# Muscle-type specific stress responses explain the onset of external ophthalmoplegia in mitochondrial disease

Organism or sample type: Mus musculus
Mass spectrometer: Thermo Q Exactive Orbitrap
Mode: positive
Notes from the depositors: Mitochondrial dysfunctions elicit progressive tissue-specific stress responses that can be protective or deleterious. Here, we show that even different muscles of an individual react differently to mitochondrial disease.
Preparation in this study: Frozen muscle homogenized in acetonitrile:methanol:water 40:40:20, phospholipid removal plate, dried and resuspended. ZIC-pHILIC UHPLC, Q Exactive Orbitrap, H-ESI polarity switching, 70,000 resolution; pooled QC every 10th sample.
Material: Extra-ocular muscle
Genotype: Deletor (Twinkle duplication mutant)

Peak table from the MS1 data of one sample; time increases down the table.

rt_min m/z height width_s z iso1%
12.94 215.125 2.1e5 43 - -
12.94 584.841 1.1e5 40 - -
12.94 209.973 1.1e5 34 - -
12.94 143.118 1.1e5 19 - -
12.96 340.882 2.1e6 26 - -
12.96 318.900 1.7e6 26 - -
12.96 380.900 9.6e5 29 - -
12.96 274.936 8.0e5 39 - -
12.96 526.883 6.8e5 23 1 10
12.96 380.874 6.1e5 26 - -
12.96 208.938 4.6e5 33 - -
12.96 358.918 4.6e5 35 - -
12.96 358.892 2.1e5 21 - -
12.96 570.846 1.1e5 26 - -
12.96 240.033 1.0e5 45 - -
12.98 486.865 3.1e5 23 - -
12.98 442.901 2.7e5 20 - -
12.98 610.865 1.8e5 25 - -
12.98 632.847 1.8e5 20 - -
12.98 203.956 1.2e5 59 - -
12.98 292.908 1.1e5 30 - -
12.98 522.841 1.1e5 38 - -
12.98 694.846 9.4e4 25 - -
13.00 128.949 4.3e5 19 - -
13.01 446.846 2.4e5 19 - -
13.01 226.936 1.2e5 36 - -
13.03 242.642 5.1e5 15 2 29
13.03 202.922 2.9e5 48 - -
13.03 268.893 2.1e5 34 - -
13.03 162.929 2.0e5 55 - -
13.03 120.972 1.2e5 44 - -
13.05 128.949 4.5e5 20 - -
13.05 137.984 1.7e5 53 - -
13.05 118.082 1.4e5 18 - -
13.05 371.036 1.0e5 32 - -
13.07 186.944 1.8e5 40 - -
13.13 83.060 1.9e6 33 - -
13.13 59.061 1.9e6 16 - -
13.15 118.082 1.1e5 44 - -
13.15 96.957 9.2e4 35 - -
13.17 150.128 2.2e5 28 - -
13.17 304.161 1.1e5 12 - -
13.25 78.956 8.4e5 11 - -
13.27 349.054 1.1e5 46 - -
13.29 290.884 3.7e5 27 - -
13.29 356.856 1.5e5 26 - -
13.31 128.950 1.6e5 6 - -
13.31 334.874 1.1e5 26 - -
13.31 338.030 1.1e5 11 - -
13.35 58.065 1.8e5 8 - -
13.37 250.892 4.8e5 32 - -
13.37 312.892 1.7e5 27 - -
13.37 268.902 1.0e5 25 - -
13.39 122.006 1.1e5 64 - -
13.41 78.956 1.8e6 10 - -
13.41 242.878 1.5e5 24 - -
13.41 202.886 1.5e5 28 - -
13.41 228.910 9.9e4 32 - -
13.43 184.920 9.3e5 28 - -
13.43 220.896 1.6e5 27 - -
13.49 142.939 4.9e5 11 - -
13.49 164.921 4.7e5 10 - -
13.49 260.197 3.8e5 15 - -
13.49 204.913 1.3e5 11 - -
13.51 180.904 3.6e5 29 - -
13.51 180.894 3.3e5 11 - -
13.51 220.887 1.7e5 11 - -
13.51 183.965 1.6e5 11 - -
13.51 286.859 1.2e5 10 - -
13.53 158.922 3.5e5 34 - -
13.55 158.913 2.8e5 11 - -
13.55 205.155 2.5e5 17 1 10
13.55 196.868 2.3e5 10 - -
13.55 174.886 9.4e4 11 - -
13.57 79.990 2.0e5 12 - -
13.57 306.858 1.8e5 19 - -
13.59 266.866 3.6e5 21 - -
13.63 90.055 1.1e6 44 1 4
13.63 162.113 6.1e5 6 - -
13.63 328.866 9.6e4 23 - -
13.65 464.081 2.3e5 12 1 17
13.69 322.832 1.8e5 21 - -
13.71 200.894 9.1e5 33 - -
13.71 80.954 3.3e5 52 - -
13.71 58.065 2.1e5 20 - -
13.71 218.860 1.1e5 24 - -
13.77 282.840 6.7e5 33 - -
13.77 81.045 2.3e5 152 - -
13.79 83.060 1.7e6 20 - -
13.79 178.903 9.3e4 26 - -
13.79 444.796 9.3e4 28 - -
13.80 144.982 2.3e5 113 - -
13.82 196.878 5.4e5 36 - -
13.84 174.896 9.0e5 48 - -
13.84 202.892 1.5e5 30 - -
13.84 76.076 1.3e5 28 - -
13.84 244.884 1.2e5 31 - -
13.84 176.894 1.1e5 43 - -
13.86 96.928 1.7e6 12 - -
13.86 138.919 5.4e5 12 - -
